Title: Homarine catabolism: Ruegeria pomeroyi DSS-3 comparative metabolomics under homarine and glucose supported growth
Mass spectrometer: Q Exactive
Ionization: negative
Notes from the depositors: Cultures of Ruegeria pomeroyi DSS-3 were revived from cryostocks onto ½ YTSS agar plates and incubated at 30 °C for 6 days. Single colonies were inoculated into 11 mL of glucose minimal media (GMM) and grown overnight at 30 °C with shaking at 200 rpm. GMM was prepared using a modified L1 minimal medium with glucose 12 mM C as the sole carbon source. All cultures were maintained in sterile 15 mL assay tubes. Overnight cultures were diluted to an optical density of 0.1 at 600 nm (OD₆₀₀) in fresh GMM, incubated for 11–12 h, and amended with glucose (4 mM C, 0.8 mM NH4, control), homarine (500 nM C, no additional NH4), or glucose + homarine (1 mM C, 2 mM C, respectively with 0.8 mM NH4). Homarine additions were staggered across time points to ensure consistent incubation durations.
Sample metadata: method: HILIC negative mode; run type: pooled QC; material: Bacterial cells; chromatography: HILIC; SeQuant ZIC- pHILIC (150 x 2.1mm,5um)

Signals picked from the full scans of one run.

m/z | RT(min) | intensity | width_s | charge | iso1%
61.987 | 0.07 | 1.3e7 | 1 | - | -
83.024 | 0.07 | 9.9e6 | 1 | - | -
68.013 | 0.07 | 9.2e6 | 1 | - | -
109.039 | 0.07 | 7.0e6 | 2 | - | -
116.927 | 0.07 | 6.3e6 | 1 | - | -
65.013 | 0.07 | 5.3e6 | 1 | - | -
98.023 | 0.07 | 5.1e6 | 1 | - | -
122.035 | 0.07 | 4.2e6 | 2 | - | -
95.024 | 0.07 | 3.1e6 | 1 | - | -
86.023 | 0.07 | 2.7e6 | 1 | - | -
96.008 | 0.07 | 2.6e6 | 1 | - | -
125.034 | 0.07 | 2.5e6 | 1 | - | -
99.019 | 0.07 | 2.5e6 | 1 | - | -
111.019 | 0.07 | 2.4e6 | 1 | - | -
82.029 | 0.07 | 2.4e6 | 1 | - | -
108.019 | 0.07 | 2.4e6 | 1 | - | -
75.008 | 0.07 | 2.1e6 | 1 | - | -
69.008 | 0.07 | 1.9e6 | 1 | - | -
97.039 | 0.07 | 1.7e6 | 1 | - | -
113.034 | 0.07 | 1.7e6 | 1 | - | -
72.992 | 0.07 | 1.7e6 | 1 | - | -
74.023 | 0.07 | 1.5e6 | 1 | - | -
114.018 | 0.07 | 1.5e6 | 1 | - | -
100.003 | 0.07 | 1.3e6 | 1 | - | -
81.045 | 0.07 | 1.3e6 | 2 | - | -
124.050 | 0.07 | 1.1e6 | 2 | - | -
110.024 | 0.07 | 8.8e5 | 1 | - | -
72.008 | 0.07 | 8.7e5 | 1 | - | -
82.040 | 0.07 | 8.1e5 | 1 | - | -
131.035 | 0.07 | 7.8e5 | 2 | - | -
127.050 | 0.07 | 7.8e5 | 1 | - | -
111.055 | 0.07 | 7.6e5 | 1 | - | -
112.003 | 0.07 | 7.5e5 | 1 | - | -
87.007 | 0.07 | 6.3e5 | 1 | - | -
100.039 | 0.07 | 6.1e5 | 1 | - | -
85.039 | 0.07 | 5.8e5 | 1 | - | -
112.039 | 0.07 | 5.6e5 | 2 | - | -
129.029 | 0.07 | 5.2e5 | 1 | - | -
115.014 | 0.07 | 5.2e5 | 1 | - | -
126.018 | 0.07 | 5.1e5 | 1 | - | -
128.034 | 0.07 | 4.9e5 | 1 | - | -
71.013 | 0.07 | 4.0e5 | 1 | - | -
124.014 | 0.07 | 3.9e5 | 1 | - | -
94.979 | 0.07 | 2.3e6 | 1 | - | -
61.995 | 0.07 | 1.8e6 | 1 | - | -
80.964 | 0.07 | 1.4e6 | 1 | - | -
62.996 | 0.07 | 1.4e6 | 1 | - | -
101.023 | 0.07 | 7.4e5 | 1 | - | -
210.059 | 0.10 | 9.2e5 | 1 | 1 | 11
126.963 | 0.10 | 4.1e5 | 1 | - | -
73.016 | 0.10 | 2.5e6 | 1 | - | -
98.023 | 0.11 | 1.2e6 | 2 | 1 | 4
109.039 | 0.11 | 1.1e6 | 9 | - | -
96.008 | 0.11 | 7.5e5 | 1 | - | -
111.019 | 0.11 | 6.0e5 | 1 | - | -
107.024 | 0.11 | 5.9e5 | 1 | - | -
85.003 | 0.11 | 5.4e5 | 1 | - | -
99.019 | 0.11 | 5.3e5 | 1 | - | -
86.023 | 0.11 | 5.2e5 | 5 | - | -
95.024 | 0.11 | 5.1e5 | 1 | - | -
108.019 | 0.11 | 4.1e5 | 2 | - | -
94.003 | 0.11 | 4.0e5 | 1 | - | -
61.987 | 0.11 | 2.9e7 | 1 | - | -
134.894 | 0.11 | 2.0e7 | 1 | - | -
283.264 | 0.11 | 1.2e7 | 2 | 1 | 20
136.891 | 0.11 | 6.9e6 | 1 | - | -
255.233 | 0.11 | 6.8e6 | 2 | 1 | 17
116.927 | 0.11 | 5.0e6 | 3 | - | -
135.944 | 0.11 | 4.6e6 | 1 | 1 | 2
85.998 | 0.11 | 3.7e6 | 1 | - | -
135.894 | 0.11 | 2.3e6 | 1 | - | -
96.959 | 0.11 | 1.7e6 | 2 | - | -
123.901 | 0.11 | 1.3e6 | 1 | - | -
132.899 | 0.11 | 1.1e6 | 1 | - | -
66.008 | 0.11 | 8.9e5 | 2 | - | -
130.930 | 0.11 | 8.6e5 | 1 | - | -
162.892 | 0.11 | 7.3e5 | 1 | - | -
137.891 | 0.11 | 7.1e5 | 1 | - | -
117.927 | 0.11 | 5.8e5 | 3 | 1 | 6
159.893 | 0.11 | 5.6e5 | 1 | - | -
125.899 | 0.11 | 5.4e5 | 1 | - | -
156.894 | 0.11 | 5.0e5 | 1 | - | -
160.892 | 0.11 | 4.7e5 | 1 | - | -
169.833 | 0.11 | 4.2e5 | 1 | - | -
80.964 | 0.12 | 8.1e5 | 3 | - | -
65.013 | 0.13 | 5.6e5 | 9 | - | -
83.024 | 0.18 | 1.1e6 | 63 | - | -
82.040 | 0.18 | 5.1e5 | 8 | - | -
106.040 | 0.21 | 4.4e6 | 8 | - | -
107.035 | 0.21 | 6.7e5 | 8 | - | -
80.964 | 0.21 | 4.7e5 | 2 | - | -
91.029 | 0.23 | 4.9e5 | 15 | 1 | 8
132.056 | 0.23 | 4.4e5 | 8 | - | -
80.964 | 0.23 | 4.3e5 | 2 | - | -
80.964 | 0.27 | 4.2e5 | 2 | - | -
80.964 | 0.30 | 4.0e5 | 1 | - | -
156.011 | 0.30 | 3.0e6 | 516 | - | -
109.039 | 0.33 | 3.9e5 | 3 | - | -
109.039 | 0.74 | 5.1e5 | 32 | 1 | 6
109.039 | 0.91 | 4.0e5 | 2 | - | -
107.035 | 1.09 | 4.5e5 | 8 | - | -
109.039 | 1.09 | 4.0e5 | 9 | - | -
98.948 | 1.16 | 3.9e5 | 65 | - | -
298.943 | 1.27 | 4.0e5 | 8 | - | -
109.039 | 1.36 | 4.0e5 | 14 | - | -
223.019 | 1.41 | 5.1e5 | 6 | 1 | 8
157.122 | 1.46 | 7.5e5 | 7 | 1 | 10
143.107 | 1.52 | 8.0e5 | 7 | 1 | 11
129.091 | 1.63 | 1.1e6 | 6 | 1 | 9
98.948 | 1.74 | 4.1e5 | 28 | - | -
109.039 | 1.80 | 4.4e5 | 8 | 1 | 6
149.060 | 1.84 | 1.3e6 | 6 | 1 | 10
115.075 | 1.84 | 5.3e6 | 5 | 1 | 6
81.045 | 2.00 | 1.2e6 | 386 | - | -
149.076 | 2.00 | 5.1e5 | 7 | - | -
107.035 | 2.06 | 4.5e5 | 3 | 1 | 5
109.039 | 2.06 | 4.3e5 | 5 | - | -
167.087 | 2.13 | 7.2e5 | 7 | 1 | 10
101.060 | 2.16 | 1.3e6 | 4 | 1 | 6
98.948 | 2.17 | 5.3e5 | 30 | - | -
91.021 | 2.22 | 1.4e6 | 3 | - | -
209.045 | 2.23 | 9.1e5 | 3 | 1 | 12
121.028 | 2.23 | 4.1e6 | 2 | 1 | 8
178.026 | 2.23 | 7.8e5 | 3 | 2 | 23
357.061 | 2.23 | 6.9e5 | 3 | 1 | 20
124.990 | 2.24 | 6.4e5 | 18 | 1 | 3
87.044 | 2.25 | 5.7e5 | 4 | - | -
233.066 | 2.27 | 6.3e5 | 4 | 1 | 10
75.007 | 2.29 | 9.0e5 | 151 | - | -
95.979 | 2.40 | 4.4e5 | 17 | - | -
106.040 | 2.52 | 2.5e6 | 2 | 1 | 6
95.979 | 2.59 | 4.6e5 | 2 | - | -
75.007 | 2.64 | 6.2e5 | 1 | - | -
98.948 | 2.68 | 4.2e5 | 18 | - | -
95.979 | 2.82 | 4.6e5 | 13 | - | -
98.948 | 2.83 | 4.2e5 | 24 | - | -
107.035 | 2.94 | 9.2e5 | 1 | - | -
109.039 | 2.94 | 4.8e5 | 3 | 1 | 6
132.056 | 2.94 | 4.8e5 | 1 | 1 | 8
106.040 | 2.94 | 2.7e6 | 2 | 1 | 5
61.987 | 3.00 | 1.5e6 | 122 | - | -
129.060 | 3.14 | 3.3e6 | 16 | - | -
75.007 | 3.20 | 8.6e5 | 82 | - | -
95.979 | 3.30 | 5.1e5 | 42 | - | -
98.948 | 3.39 | 4.1e5 | 41 | - | -
186.006 | 3.42 | 4.5e5 | 26 | - | -
82.953 | 3.54 | 4.7e5 | 13 | - | -
106.040 | 3.59 | 2.6e6 | 6 | 1 | 5
107.035 | 3.59 | 4.2e5 | 6 | - | -
207.066 | 3.83 | 3.9e5 | 6 | - | -
106.040 | 3.90 | 2.9e6 | 2 | 1 | 5
107.035 | 3.90 | 5.0e5 | 2 | 1 | 4
154.946 | 3.92 | 4.5e5 | 111 | - | -
98.948 | 3.94 | 4.0e5 | 27 | - | -
172.957 | 3.97 | 1.3e6 | 112 | - | -
96.976 | 3.97 | 3.9e5 | 35 | - | -
95.979 | 4.06 | 5.6e5 | 41 | - | -
95.979 | 4.22 | 5.1e5 | 1 | - | -
95.979 | 4.24 | 5.2e5 | 4 | - | -
75.007 | 4.29 | 8.0e5 | 19 | - | -
62.984 | 4.33 | 2.0e6 | 22 | - | -
61.987 | 4.33 | 1.2e7 | 23 | - | -
179.087 | 4.46 | 8.4e5 | 38 | - | -
61.995 | 4.48 | 1.5e6 | 1 | - | -
83.024 | 4.49 | 6.0e5 | 18 | - | -
106.040 | 4.61 | 2.4e6 | 2 | - | -
107.035 | 4.61 | 4.1e5 | 3 | 1 | 5
213.078 | 4.75 | 2.6e6 | 514 | - | -
106.040 | 4.78 | 2.7e6 | 10 | 1 | 6
96.976 | 4.80 | 4.0e5 | 25 | - | -
103.039 | 4.81 | 1.2e6 | 60 | - | -
107.035 | 4.86 | 4.9e5 | 7 | 1 | 5
109.039 | 4.86 | 4.0e5 | 10 | - | -
75.007 | 4.86 | 8.1e5 | 61 | - | -
96.976 | 4.86 | 4.0e5 | 5 | - | -
98.948 | 4.87 | 4.1e5 | 25 | - | -
95.979 | 4.90 | 6.0e5 | 168 | - | -
134.046 | 4.91 | 1.0e6 | 29 | - | -
98.948 | 5.00 | 4.1e5 | 13 | - | -
98.948 | 5.28 | 4.3e5 | 22 | - | -
96.976 | 5.34 | 4.1e5 | 28 | - | -
212.074 | 5.35 | 2.4e7 | 516 | - | -
214.070 | 5.35 | 1.0e6 | 509 | - | -
75.007 | 5.39 | 7.8e5 | 4 | - | -
96.976 | 5.43 | 4.4e5 | 75 | - | -
106.040 | 5.49 | 2.5e6 | 2 | 1 | 5
107.035 | 5.49 | 4.1e5 | 2 | 1 | 4
75.007 | 5.51 | 7.8e5 | 9 | - | -
75.007 | 5.61 | 7.3e5 | 29 | - | -
154.946 | 5.62 | 4.7e5 | 169 | - | -
172.957 | 5.65 | 1.3e6 | 170 | - | -
106.040 | 5.72 | 2.1e6 | 2 | 1 | 6
98.948 | 5.76 | 3.9e5 | 8 | - | -
75.007 | 6.18 | 6.5e5 | 9 | - | -
107.035 | 6.24 | 9.7e5 | 1 | - | -
109.039 | 6.24 | 6.8e5 | 1 | - | -
75.007 | 6.24 | 6.5e5 | 20 | - | -
121.051 | 6.24 | 4.4e5 | 1 | - | -
132.056 | 6.24 | 4.1e5 | 1 | - | -
75.007 | 6.56 | 6.1e5 | 9 | - | -
